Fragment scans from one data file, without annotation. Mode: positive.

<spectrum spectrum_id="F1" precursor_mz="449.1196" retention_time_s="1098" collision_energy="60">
<Mz>61.0398 85.0284 133.0648 141.0700 169.0648 202.1308 213.0547</Mz>
<intensity>0.04 0.03 0.02 0.21 0.20 0.02 1.00</intensity>
</spectrum>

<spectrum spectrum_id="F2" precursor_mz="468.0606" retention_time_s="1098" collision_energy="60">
<Mz>56.9649 84.9599 98.9755 102.9701 110.9754 116.9861 126.9704 128.9860 134.9963 144.9810 146.9965 158.9965 162.9914 165.0909 269.0123 287.0226 289.0387 305.0333</Mz>
<intensity>0.57 0.36 0.45 0.10 0.23 0.38 0.32 0.44 0.17 1.00 0.28 0.10 0.76 0.10 0.09 0.35 0.06 0.07</intensity>
</spectrum>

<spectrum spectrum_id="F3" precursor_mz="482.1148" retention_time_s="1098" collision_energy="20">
<Mz>361.1314 379.1411 441.0879 441.1250 459.0984 459.1333 460.0975 473.1136 477.1084 482.1144</Mz>
<intensity>0.06 0.14 0.07 0.11 1.00 0.05 0.02 0.03 0.23 0.03</intensity>
</spectrum>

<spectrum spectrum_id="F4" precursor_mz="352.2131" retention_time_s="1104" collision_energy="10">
<Mz>51.0382 69.0936 114.0661 178.2278 222.9044 236.0634 249.0589 264.7633 293.1380 293.9489 311.0936 329.0686 329.1281 329.3253 352.2123</Mz>
<intensity>0.01 0.01 0.02 0.02 0.01 0.01 0.01 0.01 0.02 0.01 0.01 0.01 0.01 0.02 1.00</intensity>
</spectrum>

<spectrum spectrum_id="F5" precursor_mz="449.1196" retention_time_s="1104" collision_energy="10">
<Mz>61.0396 82.0713 174.0011 178.2268 213.0549 272.1629 273.0754 273.1676 275.0920 298.8453 342.1524 383.0064 389.0868 390.8436 403.0885 449.1173</Mz>
<intensity>0.03 0.03 0.03 0.07 0.35 0.05 0.05 0.06 0.03 0.02 0.03 0.02 1.00 0.02 0.02 0.04</intensity>
</spectrum>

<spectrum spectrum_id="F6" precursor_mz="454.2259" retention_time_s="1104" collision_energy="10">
<Mz>75.0326 146.0600 148.0423 149.8997 184.0956 297.1862 309.1813 315.1949 333.2058 393.0311 396.0742 413.1120 414.5013 443.3356 446.9723 454.2260</Mz>
<intensity>0.01 0.03 0.02 0.01 0.01 0.01 0.02 0.05 0.05 0.01 0.01 0.04 0.01 0.01 0.01 1.00</intensity>
</spectrum>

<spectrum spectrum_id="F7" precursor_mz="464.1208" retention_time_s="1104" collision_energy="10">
<Mz>235.1697 253.1803 271.1895 404.0885 405.0897 422.1012 464.1213</Mz>
<intensity>0.02 0.05 0.02 1.00 0.07 0.04 0.56</intensity>
</spectrum>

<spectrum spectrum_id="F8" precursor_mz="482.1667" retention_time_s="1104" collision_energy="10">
<Mz>164.0379 213.0916 389.1235 441.2068 482.1676</Mz>
<intensity>0.04 1.00 0.06 0.02 0.07</intensity>
</spectrum>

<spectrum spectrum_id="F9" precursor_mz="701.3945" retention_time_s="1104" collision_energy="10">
<Mz>93.1305 110.9115 171.8203 225.0984 232.2614 247.7173 364.9028 367.7070 525.3048 534.1508 562.6049 566.1804 579.1330 601.4598 656.8630 661.6626 665.9274 701.3943</Mz>
<intensity>0.01 0.01 0.01 0.01 0.01 0.01 0.01 0.01 0.01 0.01 0.01 0.01 0.01 0.01 0.01 0.01 0.01 1.00</intensity>
</spectrum>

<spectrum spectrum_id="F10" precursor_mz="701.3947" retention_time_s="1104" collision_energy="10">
<Mz>55.9599 97.0283 197.2353 198.1495 278.8269 299.1068 315.6953 318.1081 318.7611 467.0614 603.5756 604.1019 701.3940</Mz>
<intensity>0.02 0.03 0.02 0.02 0.03 0.03 0.03 0.03 0.03 0.03 0.02 0.04 1.00</intensity>
</spectrum>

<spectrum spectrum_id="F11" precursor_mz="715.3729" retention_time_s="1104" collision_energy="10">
<Mz>66.0695 83.9689 102.1060 111.1144 190.9885 199.8958 222.8888 228.8078 257.9679 359.0083 359.0326 401.2131 434.8128 449.4052 457.8452 498.0055 502.8376 715.3718</Mz>
<intensity>0.02 0.02 0.02 0.03 0.02 0.03 0.02 0.02 0.02 0.02 0.03 0.02 0.03 0.03 0.02 0.03 0.02 1.00</intensity>
</spectrum>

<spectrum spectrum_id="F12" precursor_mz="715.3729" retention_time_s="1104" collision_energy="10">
<Mz>90.0184 119.1035 125.0997 177.2161 210.9014 221.7687 271.8432 309.1209 346.6518 367.7288 447.0262 636.3974 670.5876 715.3721</Mz>
<intensity>0.02 0.01 0.02 0.02 0.02 0.02 0.02 0.02 0.02 0.02 0.02 0.02 0.02 1.00</intensity>
</spectrum>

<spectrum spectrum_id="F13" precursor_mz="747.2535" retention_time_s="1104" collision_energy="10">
<Mz>80.0020 135.0750 178.2281 313.3117 347.0533 359.0254 363.2322 369.1509 401.0899 407.0718 471.9597 550.1733 571.2198 577.1207 661.6042 673.1435 675.4918 747.2510</Mz>
<intensity>0.03 0.04 0.06 0.03 0.03 0.03 0.04 0.04 1.00 0.03 0.03 0.04 0.11 0.05 0.03 0.03 0.03 0.06</intensity>
</spectrum>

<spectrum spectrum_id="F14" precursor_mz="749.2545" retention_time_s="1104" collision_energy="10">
<Mz>116.9373 150.9585 189.0501 343.8766 401.0884 402.0924 403.0906 513.1723 529.5858 551.4241 573.2230 579.1227 613.1802 617.3574 692.5699 711.9438 742.5300 749.2550</Mz>
<intensity>0.04 0.05 0.04 0.04 0.04 0.08 1.00 0.05 0.04 0.04 0.20 0.11 0.04 0.04 0.04 0.05 0.04 0.13</intensity>
</spectrum>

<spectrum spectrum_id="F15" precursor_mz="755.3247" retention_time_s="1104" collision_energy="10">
<Mz>118.9499 130.0702 132.9938 139.9682 172.1879 188.8746 338.4026 341.1567 362.0836 423.3592 429.8505 466.2332 480.7327 496.0760 535.4219 642.2648 665.0596 755.3239</Mz>
<intensity>0.04 0.04 0.04 0.04 0.03 0.03 0.04 0.03 0.04 0.04 0.03 0.06 0.04 0.03 0.04 1.00 0.04 0.12</intensity>
</spectrum>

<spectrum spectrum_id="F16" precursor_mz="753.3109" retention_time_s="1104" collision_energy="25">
<Mz>151.9294 176.1660 220.9455 264.2252 379.1310 404.3946 405.3203 409.9264 414.7368 422.9965 425.1116 452.1949 457.9026 577.2777 586.2780 628.4919 685.2048 737.6165</Mz>
<intensity>0.03 0.03 0.04 0.04 0.12 0.04 0.04 0.04 0.04 0.04 0.10 0.08 0.03 1.00 0.03 0.04 0.04 0.04</intensity>
</spectrum>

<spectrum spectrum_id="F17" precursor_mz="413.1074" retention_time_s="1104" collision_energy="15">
<Mz>219.1382 237.0758 237.1098 237.1480 333.1315 413.1092</Mz>
<intensity>0.04 1.00 0.53 0.04 0.06 0.06</intensity>
</spectrum>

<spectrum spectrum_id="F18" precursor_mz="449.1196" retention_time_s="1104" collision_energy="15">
<Mz>59.0031 78.9313 79.0730 142.8365 170.0668 213.0548 260.8708 273.0426 273.0746 273.1123 273.1459 273.1672 322.2433 326.6710 330.9373 389.0868 403.0887 403.1220</Mz>
<intensity>0.04 0.03 0.04 0.04 0.04 1.00 0.04 0.04 0.06 0.04 0.04 0.09 0.04 0.04 0.04 0.66 0.05 0.04</intensity>
</spectrum>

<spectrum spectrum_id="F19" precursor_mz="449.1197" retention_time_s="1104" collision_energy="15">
<Mz>61.0397 141.8437 162.8176 212.9023 213.0547 261.2340 272.1653 273.0473 273.0754 273.1111 273.1470 273.1694 389.0868 389.1145 403.0901 403.1228 408.0606 431.1195</Mz>
<intensity>0.03 0.03 0.03 0.03 1.00 0.03 0.05 0.03 0.05 0.07 0.04 0.13 0.58 0.04 0.05 0.06 0.04 0.08</intensity>
</spectrum>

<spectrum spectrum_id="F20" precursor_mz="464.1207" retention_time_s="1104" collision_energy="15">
<Mz>50.0508 147.1885 175.0053 208.1006 242.0052 288.0590 288.0764 288.1245 386.0796 403.9261 404.0888 405.0894 407.4561 422.0990 458.7962 464.1225</Mz>
<intensity>0.02 0.03 0.03 0.02 0.03 0.05 0.04 0.03 0.03 0.03 1.00 0.08 0.02 0.05 0.03 0.10</intensity>
</spectrum>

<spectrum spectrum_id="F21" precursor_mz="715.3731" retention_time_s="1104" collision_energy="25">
<Mz>74.8836 145.9443 178.2257 179.1731 206.2579 242.8520 249.8651 267.3051 275.2417 304.1432 318.9223 324.0573 348.4055 415.0183 477.2243 568.7219 606.1833 715.3720</Mz>
<intensity>0.03 0.03 0.03 0.03 0.03 0.03 0.03 0.04 0.03 0.03 0.03 0.03 0.03 0.03 0.03 0.03 0.04 1.00</intensity>
</spectrum>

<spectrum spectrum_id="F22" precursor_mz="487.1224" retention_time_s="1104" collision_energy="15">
<Mz>213.0912 235.0733 311.1823 487.1217</Mz>
<intensity>0.03 1.00 0.02 0.15</intensity>
</spectrum>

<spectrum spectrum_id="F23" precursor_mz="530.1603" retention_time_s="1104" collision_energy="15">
<Mz>56.0696 73.9080 93.0932 197.9128 213.1015 217.8166 335.9253 354.0883 368.7060 470.0616 511.6759 512.6683 525.0825 530.1600</Mz>
<intensity>0.03 0.02 0.02 0.03 0.03 0.02 0.03 0.05 0.03 0.05 0.03 0.03 0.02 1.00</intensity>
</spectrum>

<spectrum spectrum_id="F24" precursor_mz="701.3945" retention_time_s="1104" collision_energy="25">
<Mz>145.8413 153.0882 167.0121 178.2266 186.9509 216.9458 251.1201 254.0865 317.0708 418.0917 422.1861 469.4310 485.9474 536.7996 544.2976 551.2328 653.2289 701.3947</Mz>
<intensity>0.04 0.03 0.04 0.06 0.04 0.04 0.04 0.03 0.06 0.04 0.04 0.04 0.04 0.03 0.04 0.04 0.04 1.00</intensity>
</spectrum>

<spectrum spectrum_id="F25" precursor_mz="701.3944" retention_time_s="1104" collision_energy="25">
<Mz>84.0250 85.9514 89.0280 132.0152 203.1142 204.8173 236.1608 239.1888 267.7145 279.2701 346.8610 396.4336 409.2513 602.3505 616.4303 620.7448 637.2997 701.3942</Mz>
<intensity>0.01 0.01 0.01 0.01 0.01 0.01 0.01 0.01 0.01 0.01 0.01 0.01 0.01 0.01 0.01 0.01 0.01 1.00</intensity>
</spectrum>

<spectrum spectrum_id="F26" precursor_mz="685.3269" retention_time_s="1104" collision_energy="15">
<Mz>64.9269 74.9103 110.1357 134.8577 195.9798 233.9451 250.8857 253.0307 314.8928 325.6725 325.7342 342.4131 457.1041 482.7555 540.0334 541.4460 561.1208 685.3262</Mz>
<intensity>0.01 0.01 0.01 0.01 0.01 0.01 0.01 0.01 0.01 0.01 0.01 0.01 0.01 0.01 0.01 0.01 0.01 1.00</intensity>
</spectrum>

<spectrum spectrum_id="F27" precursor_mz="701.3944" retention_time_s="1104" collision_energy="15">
<Mz>63.0086 65.9870 77.8759 109.1029 288.1372 374.8681 387.1620 414.1119 420.8717 493.9786 697.7034 701.3940</Mz>
<intensity>0.03 0.03 0.03 0.03 0.03 0.03 0.03 0.03 0.03 0.03 0.03 1.00</intensity>
</spectrum>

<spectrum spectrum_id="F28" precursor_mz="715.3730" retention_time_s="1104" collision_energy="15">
<Mz>68.0752 90.9137 97.9662 130.0518 173.1196 211.0373 269.8313 281.3058 308.1827 315.2385 345.9284 430.1052 434.8259 715.3723</Mz>
<intensity>0.01 0.02 0.02 0.02 0.02 0.02 0.02 0.02 0.02 0.02 0.02 0.02 0.02 1.00</intensity>
</spectrum>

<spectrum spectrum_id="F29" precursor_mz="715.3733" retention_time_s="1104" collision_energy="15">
<Mz>268.9681 280.1970 289.3631 308.1837 334.0800 363.3633 482.8458 506.5314 693.0782 704.0347 715.3723</Mz>
<intensity>0.02 0.02 0.01 0.03 0.02 0.02 0.02 0.02 0.02 0.02 1.00</intensity>
</spectrum>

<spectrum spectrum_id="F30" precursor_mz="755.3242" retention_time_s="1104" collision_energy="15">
<Mz>63.9714 71.9813 119.8426 149.8776 183.2355 188.8759 221.7818 238.1897 345.2465 382.0780 417.1646 466.2332 511.4007 557.3133 591.9971 642.2021 642.2649 728.3434</Mz>
<intensity>0.02 0.03 0.03 0.03 0.03 0.03 0.02 0.02 0.03 0.03 0.03 0.29 0.02 0.03 0.03 0.03 1.00 0.02</intensity>
</spectrum>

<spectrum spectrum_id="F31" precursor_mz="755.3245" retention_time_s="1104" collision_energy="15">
<Mz>62.9869 92.0260 98.0116 149.0086 149.8956 181.0208 188.8717 206.1076 240.1411 257.8665 401.3795 466.2317 525.8365 593.6198 642.2650 645.9151</Mz>
<intensity>0.05 0.04 0.05 0.04 0.05 0.04 0.05 0.04 0.03 0.05 0.05 0.28 0.05 0.05 1.00 0.05</intensity>
</spectrum>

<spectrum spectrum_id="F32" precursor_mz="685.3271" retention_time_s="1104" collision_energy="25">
<Mz>60.9527 131.9603 160.0141 247.9731 316.9001 400.6876 408.0652 408.0967 450.7842 476.4403 488.8560 494.3490 523.4990 542.1690 583.9712 627.3201 680.9910 685.3265</Mz>
<intensity>0.02 0.01 0.02 0.01 0.01 0.02 0.02 0.01 0.01 0.02 0.02 0.02 0.02 0.02 0.02 0.18 0.02 1.00</intensity>
</spectrum>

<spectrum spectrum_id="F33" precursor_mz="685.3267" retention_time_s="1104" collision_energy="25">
<Mz>86.0284 108.9502 119.0961 216.0868 223.9811 322.7887 329.2618 329.7852 342.9645 346.1302 360.0287 376.8176 391.8402 462.2865 549.4517 574.6815 627.3223 685.3260</Mz>
<intensity>0.02 0.02 0.01 0.01 0.02 0.01 0.02 0.02 0.02 0.02 0.02 0.02 0.02 0.02 0.02 0.02 0.05 1.00</intensity>
</spectrum>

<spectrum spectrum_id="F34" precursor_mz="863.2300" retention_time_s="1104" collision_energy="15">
<Mz>152.1301 178.2263 237.2988 275.0597 301.1929 317.0705 335.0811 391.0709 418.5065 433.0808 451.0918 467.4252 469.0641 517.1888 553.4128 635.3362 679.5821 786.3178</Mz>
<intensity>0.03 0.11 0.03 0.05 0.03 0.30 0.05 1.00 0.03 0.24 1.00 0.03 0.03 0.03 0.03 0.03 0.03 0.03</intensity>
</spectrum>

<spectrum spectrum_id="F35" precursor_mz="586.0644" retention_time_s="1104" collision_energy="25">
<Mz>256.7375 271.0601 345.0288 345.9893 363.0023 363.9998 369.0051 387.0158 387.0480 388.0009 400.0016 410.0317 418.0121 423.9997 540.0346 545.0386 563.0482 586.0673</Mz>
<intensity>0.06 0.07 0.10 0.07 0.12 1.00 0.26 0.59 0.13 0.16 0.07 0.14 0.06 0.25 0.10 0.26 0.67 0.11</intensity>
</spectrum>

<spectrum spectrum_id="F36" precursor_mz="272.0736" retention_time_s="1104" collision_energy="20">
<Mz>62.0603 84.9600 105.9974 174.9007 178.2286 180.9962 192.9110 194.0969 202.8955 210.9216 218.7529 220.9061 230.8909 238.9166 248.8829 248.9010 249.0802 266.9111</Mz>
<intensity>0.10 0.12 0.06 0.12 0.13 0.06 0.37 0.08 0.15 0.07 0.06 0.64 0.38 0.24 0.14 1.00 0.17 0.26</intensity>
</spectrum>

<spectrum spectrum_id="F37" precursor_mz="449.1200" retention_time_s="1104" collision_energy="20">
<Mz>64.9695 85.0284 86.9084 132.9785 213.0548 225.1116 272.1653 273.0443 273.0755 273.1103 273.1458 273.1682 291.0533 336.8858 359.2144 376.7277 389.0875 390.8562</Mz>
<intensity>0.03 0.03 0.03 0.03 1.00 0.03 0.06 0.03 0.06 0.07 0.04 0.10 0.03 0.03 0.03 0.03 0.18 0.03</intensity>
</spectrum>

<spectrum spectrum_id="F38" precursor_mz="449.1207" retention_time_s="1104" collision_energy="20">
<Mz>83.9991 116.9021 120.0417 171.7893 176.9693 199.8416 213.0547 235.0052 272.1654 273.0752 273.1106 273.1455 273.1671 332.8019 361.7444 389.0867 403.1232 443.7046</Mz>
<intensity>0.03 0.03 0.03 0.03 0.03 0.03 1.00 0.03 0.06 0.06 0.09 0.05 0.10 0.03 0.03 0.17 0.03 0.04</intensity>
</spectrum>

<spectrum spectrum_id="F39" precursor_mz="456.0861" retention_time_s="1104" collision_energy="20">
<Mz>191.0447 194.9231 213.8192 235.0641 236.0609 251.9720 254.0715 279.0524 280.0509 280.1906 281.0636 322.0856 340.0978 341.3311 350.0817 368.0916 428.0193</Mz>
<intensity>0.02 0.02 0.02 0.02 0.20 0.02 0.09 0.03 1.00 0.02 0.05 0.02 0.03 0.02 0.04 0.02 0.02</intensity>
</spectrum>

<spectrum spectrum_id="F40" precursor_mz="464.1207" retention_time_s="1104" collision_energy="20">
<Mz>217.1591 228.0566 235.1693 246.0669 253.1800 288.0769 300.0774 316.0725 335.1200 340.0711 344.0667 358.0826 360.0990 374.0750 386.0779 404.0887 405.0883 422.1004</Mz>
<intensity>0.03 0.04 0.04 0.04 0.03 0.12 0.04 0.04 0.02 0.03 0.03 0.03 0.03 0.02 0.02 1.00 0.05 0.03</intensity>
</spectrum>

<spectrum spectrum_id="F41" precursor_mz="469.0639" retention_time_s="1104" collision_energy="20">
<Mz>165.0905 166.0939 178.2255 249.0423 267.0520 277.0363 293.0314 293.1364 293.1721 307.0467 311.0421 325.0577 335.0423 336.0493 353.0525 359.0421 377.0530 469.0648</Mz>
<intensity>0.06 0.06 0.14 0.25 0.17 0.09 0.08 0.15 0.22 0.19 0.05 0.10 1.00 0.09 0.22 0.26 0.17 0.16</intensity>
</spectrum>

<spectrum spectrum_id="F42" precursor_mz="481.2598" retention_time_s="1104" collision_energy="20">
<Mz>77.0483 180.1022 205.7861 222.8207 232.0311 245.1647 267.8139 305.0472 305.0999 305.1351 305.1694 305.1879 323.0579 346.0440 360.8583 432.7500 459.0976 481.2622</Mz>
<intensity>0.03 0.13 0.03 0.03 0.03 0.03 0.03 0.04 0.31 0.04 0.13 0.05 0.08 0.03 0.03 0.03 0.05 1.00</intensity>
</spectrum>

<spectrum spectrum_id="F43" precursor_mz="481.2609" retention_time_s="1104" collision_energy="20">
<Mz>53.0370 57.8904 61.9253 87.9612 114.9076 129.0299 173.9194 180.1021 237.2561 279.1886 305.0478 305.1727 309.9198 312.7581 323.0583 348.9000 467.1171 481.2630</Mz>
<intensity>0.02 0.02 0.01 0.01 0.02 0.02 0.02 0.04 0.02 0.02 0.02 0.03 0.02 0.02 0.03 0.02 0.02 1.00</intensity>
</spectrum>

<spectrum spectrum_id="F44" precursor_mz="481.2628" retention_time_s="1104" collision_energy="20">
<Mz>68.9984 114.0663 207.0164 304.1203 305.1745 323.0577 323.0797 365.0689 393.0695 399.0262 403.4818 415.2679 481.2631</Mz>
<intensity>0.02 0.02 0.02 0.02 0.03 0.05 0.03 0.02 0.03 0.02 0.02 0.02 1.00</intensity>
</spectrum>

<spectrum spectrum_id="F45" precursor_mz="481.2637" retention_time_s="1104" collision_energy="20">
<Mz>54.0505 67.0894 80.9776 119.0877 180.1024 185.1544 210.8289 242.0613 259.0859 260.9733 266.2778 305.1006 305.1864 323.0576 361.3602 459.0986 481.2630</Mz>
<intensity>0.01 0.02 0.01 0.02 0.04 0.02 0.02 0.02 0.01 0.01 0.01 0.11 0.05 0.02 0.02 0.03 1.00</intensity>
</spectrum>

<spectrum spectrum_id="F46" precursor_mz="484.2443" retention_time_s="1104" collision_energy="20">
<Mz>176.0703 177.0738 291.1703 307.1150 308.1184 309.1811</Mz>
<intensity>1.00 0.07 0.04 0.11 0.14 0.07</intensity>
</spectrum>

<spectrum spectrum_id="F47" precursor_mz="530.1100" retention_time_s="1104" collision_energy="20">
<Mz>197.0809 293.1392 354.0771 372.0612 372.1039 414.0906 416.0347 530.1096</Mz>
<intensity>0.05 0.08 1.00 0.02 0.03 0.03 0.02 0.30</intensity>
</spectrum>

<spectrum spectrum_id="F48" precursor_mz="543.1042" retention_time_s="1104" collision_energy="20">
<Mz>233.0697 367.0696 367.1154 368.0684</Mz>
<intensity>0.02 1.00 0.06 0.02</intensity>
</spectrum>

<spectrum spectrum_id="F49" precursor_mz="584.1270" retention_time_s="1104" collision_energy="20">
<Mz>178.2255 367.0686</Mz>
<intensity>0.04 1.00</intensity>
</spectrum>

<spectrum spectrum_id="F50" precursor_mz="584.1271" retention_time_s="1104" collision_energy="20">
<Mz>367.0687 367.1102</Mz>
<intensity>1.00 0.03</intensity>
</spectrum>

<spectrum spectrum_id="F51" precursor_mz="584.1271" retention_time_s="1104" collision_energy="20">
<Mz>367.0693</Mz>
<intensity>1.00</intensity>
</spectrum>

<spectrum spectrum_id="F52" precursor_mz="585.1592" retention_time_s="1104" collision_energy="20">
<Mz>65.9311 68.8842 73.0965 176.9975 188.1142 290.0138 339.1620 349.0960 367.0690 367.1066 368.0714 377.4007 385.1159 386.0765 400.8589 444.5031 525.1277 580.0418</Mz>
<intensity>0.05 0.06 0.05 0.06 0.07 0.05 0.05 0.30 0.48 1.00 0.83 0.05 0.08 0.17 0.06 0.05 0.46 0.05</intensity>
</spectrum>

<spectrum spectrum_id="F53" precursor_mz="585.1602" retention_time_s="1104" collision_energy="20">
<Mz>57.9091 98.8882 111.9828 187.9083 194.7892 205.2426 252.1604 279.2841 344.8189 349.0963 367.0688 367.1068 368.0723 385.1175 386.0773 397.6673 525.1278 576.0413</Mz>
<intensity>0.06 0.06 0.06 0.06 0.05 0.06 0.06 0.06 0.06 0.33 0.28 1.00 0.59 0.19 0.10 0.06 0.50 0.06</intensity>
</spectrum>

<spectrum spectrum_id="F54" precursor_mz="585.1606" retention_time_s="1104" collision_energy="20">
<Mz>81.9859 83.0342 84.8896 270.1859 349.0970 367.0694 367.1064 368.0718 369.0626 385.1170 386.0764 391.4668 439.8120 482.0954 525.1277</Mz>
<intensity>0.06 0.04 0.07 0.07 0.34 0.41 0.92 1.00 0.09 0.13 0.10 0.05 0.06 0.06 0.62</intensity>
</spectrum>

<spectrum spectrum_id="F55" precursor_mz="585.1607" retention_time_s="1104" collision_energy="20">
<Mz>124.9456 151.9036 159.1877 184.9846 186.1076 349.0959 367.0687 367.1067 368.0722 385.1169 386.0770 390.1231 409.0938 409.1913 525.1280 543.8969 550.0372 581.7728</Mz>
<intensity>0.04 0.04 0.04 0.03 0.04 0.06 0.30 1.00 0.53 0.53 0.14 0.15 0.06 0.04 0.50 0.04 0.04 0.04</intensity>
</spectrum>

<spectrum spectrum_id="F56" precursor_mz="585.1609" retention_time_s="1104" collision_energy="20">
<Mz>50.9296 53.0776 137.8376 178.2284 190.9401 265.0112 291.2406 349.0963 367.0688 367.1065 368.0716 385.1174 386.0781 409.1230 436.3944 462.1722 525.1281</Mz>
<intensity>0.03 0.02 0.05 0.10 0.02 0.05 0.04 0.27 0.23 1.00 0.60 0.11 0.09 0.07 0.05 0.04 0.50</intensity>
</spectrum>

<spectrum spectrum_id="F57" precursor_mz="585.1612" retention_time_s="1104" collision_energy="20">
<Mz>85.0976 170.9749 221.0188 225.7699 313.1111 349.0967 353.9149 365.9546 367.0687 367.1065 368.0714 385.1171 386.0776 414.2245 469.0529 485.7467 508.1389 525.1293</Mz>
<intensity>0.06 0.06 0.06 0.06 0.05 0.20 0.05 0.06 0.48 0.75 1.00 0.12 0.16 0.06 0.06 0.05 0.05 0.26</intensity>
</spectrum>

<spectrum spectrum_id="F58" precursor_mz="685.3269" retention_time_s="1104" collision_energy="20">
<Mz>62.0024 94.9683 120.0852 178.2278 188.9570 250.8447 324.6589 389.7707 484.9823 527.7828 532.2339 592.5402 609.5953 620.0933 626.2639 627.3163 657.8478 685.3265</Mz>
<intensity>0.02 0.01 0.02 0.05 0.02 0.01 0.01 0.02 0.01 0.02 0.01 0.01 0.02 0.02 0.02 0.02 0.01 1.00</intensity>
</spectrum>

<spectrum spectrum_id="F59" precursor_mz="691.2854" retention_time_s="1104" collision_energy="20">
<Mz>178.2272 227.2757 287.1158 293.0679 347.8661 371.4312 378.7134 395.2927 400.2375 420.2841 427.1268 445.1379 455.0794 463.1489 497.2411 515.2540 531.2994</Mz>
<intensity>0.06 0.02 0.03 0.03 0.02 0.02 0.02 0.03 0.02 0.03 0.04 1.00 0.02 0.20 0.15 0.04 0.02</intensity>
</spectrum>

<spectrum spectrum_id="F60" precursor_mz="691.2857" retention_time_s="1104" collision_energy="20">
<Mz>287.1172 303.0744 427.1292 445.1390 463.1498 497.2434 515.2519</Mz>
<intensity>0.04 0.04 0.05 1.00 0.18 0.11 0.04</intensity>
</spectrum>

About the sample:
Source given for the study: Homo sapiens
Data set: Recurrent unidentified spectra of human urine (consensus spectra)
